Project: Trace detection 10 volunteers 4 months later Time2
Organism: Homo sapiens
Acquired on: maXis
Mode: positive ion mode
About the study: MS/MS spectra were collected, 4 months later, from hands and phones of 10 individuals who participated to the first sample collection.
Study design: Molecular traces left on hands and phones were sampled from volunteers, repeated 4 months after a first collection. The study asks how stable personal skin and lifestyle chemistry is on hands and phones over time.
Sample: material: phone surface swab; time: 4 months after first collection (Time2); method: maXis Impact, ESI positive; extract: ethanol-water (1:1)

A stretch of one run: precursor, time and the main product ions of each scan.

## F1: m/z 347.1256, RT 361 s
(111.087 897)
(140.108 780)
(163.010 721)
(177.022 647)
(192.106 750)
(217.147 838)
(239.072 647)
(269.068 1000)
(280.262 677)
(289.168 780)
(296.140 677)
(297.076 883)
(320.150 691)
(328.166 721)
(328.289 838)
(341.214 647)
(345.200 633)
(347.128 721)

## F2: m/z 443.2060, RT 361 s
(146.090 39)
(159.150 37)
(166.081 40)
(171.098 42)
(195.120 55)
(213.067 37)
(218.072 45)
(257.246 40)
(258.941 46)
(320.218 39)
(323.256 43)
(349.198 41)
(363.259 55)
(363.309 134)
(373.455 40)
(414.132 52)
(424.175 46)
(443.205 1000)

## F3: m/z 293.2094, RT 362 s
(114.099 271)
(119.091 190)
(136.122 177)
(160.986 91)
(192.940 315)
(205.164 185)
(233.185 203)
(249.180 233)
(259.203 73)
(271.135 34)
(275.135 177)
(275.201 427)
(277.205 220)
(291.195 142)
(293.208 1000)

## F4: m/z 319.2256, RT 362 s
(85.067 127)
(89.057 167)
(121.101 147)
(127.152 138)
(151.096 205)
(169.196 150)
(175.029 127)
(205.164 121)
(239.062 147)
(251.053 144)
(258.253 130)
(290.136 150)
(299.169 164)
(301.217 326)
(317.127 124)
(317.170 187)
(317.698 182)
(319.222 1000)

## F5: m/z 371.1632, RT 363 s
(92.057 143)
(102.054 130)
(127.112 113)
(153.053 128)
(173.112 115)
(199.070 115)
(207.132 130)
(221.062 147)
(280.246 115)
(330.156 122)
(352.669 115)
(353.275 197)
(354.265 130)
(355.230 147)
(360.198 117)
(369.224 160)
(369.255 158)
(371.163 1000)

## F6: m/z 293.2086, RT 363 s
(108.046 152)
(119.088 107)
(145.091 98)
(159.120 117)
(161.140 105)
(175.145 124)
(205.099 117)
(226.050 138)
(228.901 114)
(233.042 114)
(247.205 126)
(251.119 150)
(274.258 121)
(275.204 133)
(277.132 145)
(277.189 157)
(291.209 171)
(293.210 1000)

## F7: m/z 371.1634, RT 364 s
(95.088 228)
(97.062 166)
(107.049 166)
(109.066 182)
(119.071 182)
(151.149 199)
(183.146 160)
(193.090 238)
(257.138 173)
(275.145 212)
(279.241 166)
(327.132 179)
(328.199 326)
(335.292 169)
(353.270 472)
(354.268 195)
(369.245 208)
(371.164 1000)

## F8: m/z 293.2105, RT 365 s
(117.066 221)
(123.116 36)
(135.114 149)
(148.938 267)
(149.054 167)
(165.051 235)
(170.127 128)
(175.888 228)
(207.016 171)
(215.032 142)
(226.044 160)
(237.039 117)
(251.141 206)
(253.069 221)
(277.215 100)
(287.077 164)
(290.954 60)
(293.209 1000)

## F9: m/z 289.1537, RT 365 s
(81.071 360)
(107.088 366)
(150.135 203)
(220.935 250)
(221.074 349)
(228.185 291)
(230.098 326)
(233.092 343)
(233.118 52)
(251.100 233)
(253.224 314)
(256.898 297)
(270.052 308)
(271.235 262)
(280.749 110)
(282.168 320)
(283.055 227)
(289.150 1000)

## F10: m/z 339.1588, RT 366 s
(93.076 139)
(128.022 100)
(139.045 85)
(142.939 487)
(156.112 96)
(209.169 101)
(211.145 91)
(292.266 87)
(296.305 129)
(300.158 95)
(309.151 118)
(317.121 105)
(320.365 88)
(323.185 103)
(326.179 83)
(337.111 121)
(337.241 85)
(339.157 1000)

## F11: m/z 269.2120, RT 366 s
(95.086 1000)
(99.040 418)
(107.088 425)
(109.102 431)
(111.079 356)
(111.121 438)
(123.114 356)
(133.104 377)
(137.144 411)
(149.137 747)
(151.117 445)
(155.143 733)
(205.193 390)
(225.228 411)
(233.194 363)
(234.189 945)
(237.128 541)
(253.216 952)

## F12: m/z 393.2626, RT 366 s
(125.091 189)
(151.115 173)
(156.934 150)
(210.108 216)
(217.121 153)
(226.107 279)
(247.136 179)
(327.183 159)
(331.173 209)
(335.227 159)
(350.691 186)
(351.157 216)
(358.245 156)
(369.184 153)
(371.335 163)
(377.289 150)
(391.254 233)
(393.259 1000)

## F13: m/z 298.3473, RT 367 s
(109.104 84)
(123.120 67)
(156.171 84)
(159.195 108)
(179.140 88)
(186.218 250)
(187.222 79)
(211.001 88)
(217.083 52)
(223.210 56)
(225.150 79)
(256.089 73)
(257.246 72)
(258.249 73)
(265.165 113)
(265.246 59)
(282.279 178)
(298.346 1000)

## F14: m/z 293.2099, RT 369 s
(107.049 184)
(149.018 171)
(150.028 167)
(159.113 154)
(199.157 151)
(223.100 184)
(237.112 207)
(249.221 171)
(257.026 295)
(265.197 213)
(275.198 148)
(277.036 148)
(277.220 374)
(279.061 157)
(283.178 148)
(285.054 174)
(291.184 141)
(293.211 1000)

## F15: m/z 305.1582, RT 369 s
(81.073 422)
(91.060 558)
(137.865 266)
(195.141 286)
(221.868 325)
(239.949 234)
(240.113 292)
(243.176 253)
(245.048 253)
(248.747 260)
(269.251 344)
(273.000 331)
(274.149 389)
(283.222 357)
(289.148 279)
(289.214 318)
(303.161 227)
(305.157 1000)

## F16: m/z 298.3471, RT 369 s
(99.080 819)
(110.026 711)
(113.062 627)
(122.100 554)
(124.141 627)
(139.115 651)
(151.146 651)
(158.190 711)
(186.224 687)
(200.158 614)
(237.201 554)
(238.893 771)
(247.243 554)
(251.173 542)
(257.254 1000)
(279.234 578)
(282.277 988)
(293.049 602)

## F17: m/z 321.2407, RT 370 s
(93.066 85)
(99.080 92)
(155.144 101)
(157.150 94)
(165.128 83)
(171.099 97)
(179.142 120)
(199.168 75)
(219.143 121)
(231.092 66)
(262.115 125)
(263.243 248)
(285.044 70)
(292.143 108)
(303.224 75)
(304.237 85)
(305.234 97)
(321.240 1000)

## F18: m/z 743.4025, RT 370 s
(137.133 167)
(165.080 96)
(171.100 105)
(193.134 92)
(219.123 91)
(227.130 140)
(257.141 89)
(269.039 105)
(275.175 92)
(314.280 89)
(365.145 99)
(403.288 195)
(483.369 1000)
(484.374 271)
(485.369 91)
(725.374 91)
(739.478 96)
(741.428 183)

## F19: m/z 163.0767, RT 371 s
(105.034 474)
(106.036 104)
(123.039 23)
(126.062 32)
(126.988 33)
(131.053 30)
(139.969 48)
(144.940 23)
(163.076 1000)

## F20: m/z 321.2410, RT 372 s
(91.056 262)
(134.036 190)
(179.003 231)
(181.081 158)
(195.100 299)
(197.154 253)
(199.053 199)
(212.153 231)
(216.037 226)
(254.807 199)
(265.045 258)
(287.144 149)
(302.171 294)
(317.961 154)
(319.224 226)
(319.290 113)
(321.240 1000)

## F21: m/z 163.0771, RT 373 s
(99.973 21)
(105.033 553)
(105.106 11)
(106.040 54)
(106.959 16)
(119.978 29)
(122.098 31)
(135.112 27)
(140.014 34)
(146.981 28)
(163.076 1000)

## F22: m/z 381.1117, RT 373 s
(99.078 310)
(109.106 319)
(123.043 296)
(224.142 282)
(263.157 301)
(276.199 412)
(290.157 227)
(301.255 259)
(319.201 227)
(321.152 222)
(339.153 264)
(340.162 435)
(341.152 287)
(348.291 264)
(349.247 236)
(351.194 301)
(359.210 282)
(381.113 1000)

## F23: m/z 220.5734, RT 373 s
(105.033 819)
(106.032 190)
(121.104 220)
(160.993 220)
(161.097 233)
(163.106 263)
(179.057 177)
(181.009 241)
(185.077 259)
(192.098 246)
(201.069 228)
(203.135 263)
(203.160 228)
(205.087 241)
(209.065 1000)
(215.024 375)
(217.030 276)
(218.066 241)

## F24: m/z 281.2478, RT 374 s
(83.084 500)
(97.103 491)
(111.120 1000)
(125.136 616)
(129.092 589)
(137.132 527)
(149.126 554)
(151.110 527)
(151.146 518)
(165.126 669)
(179.139 571)
(181.156 581)
(197.154 500)
(198.167 500)
(237.222 750)
(241.116 714)
(263.240 554)
(265.142 536)

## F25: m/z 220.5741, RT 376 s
(105.033 511)
(106.041 124)
(119.089 237)
(147.081 234)
(160.990 263)
(161.097 146)
(179.001 621)
(180.011 153)
(197.013 212)
(199.011 226)
(200.065 223)
(203.145 131)
(209.016 193)
(209.067 1000)
(209.126 241)
(215.018 102)
(218.071 219)
(218.181 36)

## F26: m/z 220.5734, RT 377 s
(97.993 463)
(105.034 611)
(142.084 481)
(147.112 417)
(160.988 1000)
(161.094 352)
(177.974 444)
(179.025 407)
(193.123 333)
(197.090 472)
(199.151 370)
(200.060 926)
(200.175 241)
(203.143 472)
(204.139 500)
(209.065 667)
(218.069 611)

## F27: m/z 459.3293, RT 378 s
(93.068 35)
(149.135 37)
(158.118 53)
(177.112 34)
(177.139 39)
(193.084 62)
(205.122 34)
(214.126 35)
(215.146 40)
(306.159 40)
(317.206 34)
(387.230 35)
(402.211 38)
(415.259 43)
(423.324 40)
(457.253 45)
(457.779 49)
(459.330 1000)

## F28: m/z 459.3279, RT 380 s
(107.082 86)
(115.072 115)
(131.071 79)
(157.111 118)
(182.036 117)
(231.171 98)
(243.139 106)
(255.080 81)
(263.163 86)
(301.079 81)
(339.192 81)
(360.202 82)
(368.262 89)
(387.175 84)
(397.304 118)
(413.715 86)
(416.346 84)
(459.328 1000)

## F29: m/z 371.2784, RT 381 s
(85.095 91)
(107.094 80)
(111.075 89)
(129.060 101)
(138.045 107)
(220.211 87)
(277.189 83)
(283.259 190)
(309.221 107)
(328.209 104)
(350.199 80)
(351.686 98)
(355.261 81)
(355.285 98)
(355.318 97)
(361.192 89)
(369.251 94)
(371.276 1000)

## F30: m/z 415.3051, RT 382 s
(90.976 185)
(107.090 173)
(109.104 204)
(110.104 219)
(123.047 246)
(192.048 164)
(195.069 164)
(237.164 164)
(297.148 176)
(297.276 517)
(298.157 210)
(352.183 179)
(375.739 173)
(377.276 179)
(413.246 179)
(413.277 298)
(413.371 170)
(415.306 1000)

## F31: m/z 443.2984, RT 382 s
(90.974 18)
(115.077 21)
(139.080 19)
(143.106 19)
(177.075 18)
(261.129 18)
(274.152 18)
(283.254 37)
(299.234 23)
(301.137 19)
(304.191 23)
(349.224 20)
(390.172 19)
(423.233 23)
(441.265 136)
(441.326 30)
(441.749 30)
(443.298 1000)

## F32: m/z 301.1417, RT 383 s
(90.054 106)
(90.976 30)
(121.077 124)
(160.060 30)
(161.056 87)
(175.113 63)
(185.868 50)
(187.075 98)
(204.148 70)
(211.203 139)
(245.072 57)
(281.236 76)
(283.171 87)
(287.134 111)
(301.140 1000)

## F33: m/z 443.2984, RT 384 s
(85.106 40)
(94.089 40)
(132.089 34)
(135.114 49)
(189.158 45)
(247.205 33)
(254.143 57)
(261.126 34)
(327.226 43)
(335.161 33)
(346.714 36)
(351.205 36)
(360.214 33)
(366.210 47)
(433.763 40)
(441.265 113)
(441.760 100)
(443.298 1000)

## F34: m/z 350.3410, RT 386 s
(121.108 67)
(127.114 76)
(128.141 62)
(139.146 76)
(142.155 67)
(153.130 64)
(165.131 70)
(210.183 73)
(225.162 99)
(237.186 91)
(263.072 64)
(302.237 70)
(304.254 80)
(307.261 64)
(318.234 74)
(321.316 117)
(331.720 71)
(350.340 1000)

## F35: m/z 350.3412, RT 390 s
(95.085 136)
(109.104 111)
(115.087 115)
(128.148 123)
(135.119 117)
(167.142 102)
(207.147 111)
(238.214 138)
(254.140 150)
(259.168 102)
(267.159 109)
(268.266 117)
(290.153 104)
(293.168 146)
(305.164 117)
(321.313 100)
(329.689 119)
(350.341 1000)

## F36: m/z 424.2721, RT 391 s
(111.081 63)
(154.117 51)
(188.100 66)
(210.128 67)
(227.052 69)
(235.205 62)
(263.079 53)
(273.026 58)
(324.325 73)
(339.229 60)
(383.184 127)
(385.174 115)
(393.338 55)
(422.225 52)
(422.287 63)
(422.360 55)
(422.385 107)
(424.271 1000)

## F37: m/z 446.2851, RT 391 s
(99.117 263)
(131.970 147)
(161.062 181)
(177.110 147)
(184.123 155)
(187.023 147)
(203.108 164)
(247.077 172)
(338.745 150)
(358.242 147)
(373.751 169)
(381.315 141)
(391.278 153)
(410.281 144)
(431.379 161)
(443.323 164)
(444.341 254)
(446.289 1000)

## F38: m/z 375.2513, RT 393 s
(85.069 46)
(108.089 48)
(111.081 43)
(127.042 39)
(151.149 46)
(213.064 43)
(249.108 59)
(260.134 59)
(277.099 58)
(289.252 45)
(304.167 40)
(316.157 56)
(322.184 44)
(342.196 46)
(351.232 46)
(356.706 43)
(373.205 87)
(375.251 1000)

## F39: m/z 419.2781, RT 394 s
(85.100 28)
(89.061 30)
(113.133 30)
(142.937 27)
(154.047 29)
(155.104 35)
(161.127 31)
(232.128 27)
(302.234 32)
(322.280 30)
(329.198 28)
(357.255 29)
(359.255 32)
(389.402 31)
(395.237 47)
(400.246 27)
(417.301 28)
(419.277 1000)

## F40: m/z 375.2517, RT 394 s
(89.059 78)
(113.136 63)
(126.102 70)
(129.065 72)
(168.111 68)
(189.048 62)
(202.097 75)
(249.105 105)
(249.174 69)
(253.151 75)
(267.172 69)
(326.093 63)
(342.219 80)
(343.192 60)
(355.174 64)
(355.264 59)
(369.011 63)
(375.249 1000)

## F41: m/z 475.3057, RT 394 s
(89.059 84)
(95.086 87)
(117.092 91)
(124.079 104)
(125.100 78)
(137.130 75)
(143.101 85)
(199.025 88)
(203.100 121)
(301.183 75)
(306.142 75)
(335.220 114)
(377.161 78)
(417.236 79)
(435.373 81)
(467.367 78)
(473.345 958)
(475.308 1000)

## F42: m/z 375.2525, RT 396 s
(81.071 176)
(95.089 183)
(163.150 206)
(183.028 176)
(238.220 247)
(249.112 217)
(271.194 206)
(297.148 270)
(303.193 229)
(309.004 183)
(309.154 180)
(333.226 195)
(345.700 176)
(346.711 236)
(371.236 176)
(373.328 206)
(373.363 225)
(375.251 1000)

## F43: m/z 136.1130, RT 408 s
(117.056 71)
(121.091 87)
(122.089 75)
(136.112 1000)

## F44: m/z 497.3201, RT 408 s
(89.059 74)
(139.116 77)
(161.137 103)
(183.138 76)
(215.091 78)
(223.204 78)
(251.091 88)
(301.203 88)
(343.280 74)
(353.245 77)
(416.282 80)
(431.780 89)
(452.231 84)
(486.280 77)
(494.968 88)
(495.194 93)
(495.335 142)
(497.322 1000)

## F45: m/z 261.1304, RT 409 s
(135.079 117)
(149.135 70)
(203.141 117)
(205.858 95)
(211.067 54)
(229.061 131)
(229.127 99)
(261.132 1000)

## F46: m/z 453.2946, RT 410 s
(89.056 42)
(101.025 44)
(123.083 43)
(129.026 53)
(133.102 45)
(143.108 46)
(151.113 48)
(183.208 51)
(203.114 53)
(255.229 65)
(285.242 47)
(289.185 57)
(315.185 43)
(369.292 65)
(409.326 43)
(444.733 51)
(451.296 45)
(453.291 1000)

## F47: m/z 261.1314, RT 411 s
(97.105 70)
(134.705 114)
(154.322 62)
(203.140 214)
(217.646 119)
(261.130 1000)

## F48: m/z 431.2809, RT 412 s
(89.056 53)
(156.998 58)
(165.026 48)
(177.118 62)
(216.113 52)
(225.165 68)
(226.951 54)
(230.131 82)
(300.244 52)
(311.291 122)
(383.210 52)
(395.363 53)
(407.207 56)
(407.713 51)
(414.375 53)
(429.315 396)
(429.418 97)
(431.279 1000)

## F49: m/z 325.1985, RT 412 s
(151.112 109)
(164.913 109)
(167.144 95)
(179.174 96)
(185.012 74)
(186.221 119)
(187.794 83)
(225.129 80)
(233.069 82)
(269.133 82)
(282.281 95)
(285.270 141)
(286.291 113)
(302.164 82)
(305.686 124)
(312.203 82)
(316.146 117)
(325.196 1000)

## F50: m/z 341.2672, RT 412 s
(85.038 84)
(152.077 125)
(164.079 116)
(193.150 127)
(203.108 108)
(216.922 98)
(223.133 96)
(239.167 116)
(240.230 106)
(259.117 120)
(280.275 88)
(293.172 84)
(294.188 108)
(296.236 125)
(325.270 98)
(339.247 247)
(339.386 90)
(341.267 1000)

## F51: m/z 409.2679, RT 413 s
(117.092 61)
(125.031 66)
(173.018 61)
(221.193 62)
(227.056 63)
(233.078 67)
(265.081 78)
(289.273 63)
(300.099 62)
(313.283 61)
(338.331 60)
(339.253 66)
(348.321 67)
(352.721 60)
(366.305 68)
(367.190 61)
(368.193 60)
(409.268 1000)

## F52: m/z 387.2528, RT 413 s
(80.053 61)
(89.065 59)
(133.084 59)
(143.149 70)
(148.986 65)
(157.101 53)
(229.160 58)
(291.107 56)
(324.323 73)
(343.215 63)
(349.269 61)
(354.173 58)
(365.228 64)
(385.192 56)
(385.252 73)
(385.293 113)
(385.338 62)
(387.253 1000)

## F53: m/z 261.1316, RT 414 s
(109.102 139)
(175.814 151)
(180.182 83)
(193.959 141)
(217.142 164)
(261.130 1000)

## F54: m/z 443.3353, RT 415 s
(102.066 25)
(136.922 25)
(146.097 31)
(177.028 35)
(179.072 35)
(210.134 28)
(259.032 44)
(276.159 26)
(277.046 26)
(315.098 43)
(333.098 39)
(370.178 25)
(371.167 43)
(389.172 53)
(397.188 29)
(409.273 59)
(427.309 32)
(443.334 1000)

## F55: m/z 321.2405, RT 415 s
(81.068 192)
(87.042 179)
(109.104 172)
(121.117 205)
(146.912 146)
(151.114 127)
(163.111 156)
(187.151 185)
(197.045 192)
(201.091 133)
(225.189 133)
(249.152 146)
(278.160 192)
(298.061 308)
(303.276 237)
(319.186 218)
(319.236 192)
(321.243 1000)

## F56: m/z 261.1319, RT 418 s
(119.041 90)
(127.011 98)
(137.132 85)
(245.125 66)
(261.131 1000)

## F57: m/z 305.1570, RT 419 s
(126.941 140)
(133.091 172)
(149.018 181)
(176.062 158)
(179.179 123)
(181.046 129)
(194.114 166)
(236.059 115)
(245.104 143)
(262.192 178)
(286.217 43)
(300.044 72)
(302.026 57)
(303.251 152)
(305.156 1000)

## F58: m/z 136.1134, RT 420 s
(120.083 85)
(121.084 58)
(133.916 87)
(136.112 1000)

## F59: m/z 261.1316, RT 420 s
(154.982 50)
(165.128 62)
(181.086 103)
(182.925 34)
(191.106 79)
(196.919 87)
(203.151 96)
(219.137 94)
(221.160 70)
(224.174 62)
(244.770 21)
(245.222 63)
(246.158 142)
(251.965 89)
(261.131 1000)

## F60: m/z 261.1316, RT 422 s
(95.082 124)
(185.012 141)
(207.136 128)
(222.191 75)
(223.103 85)
(261.130 1000)
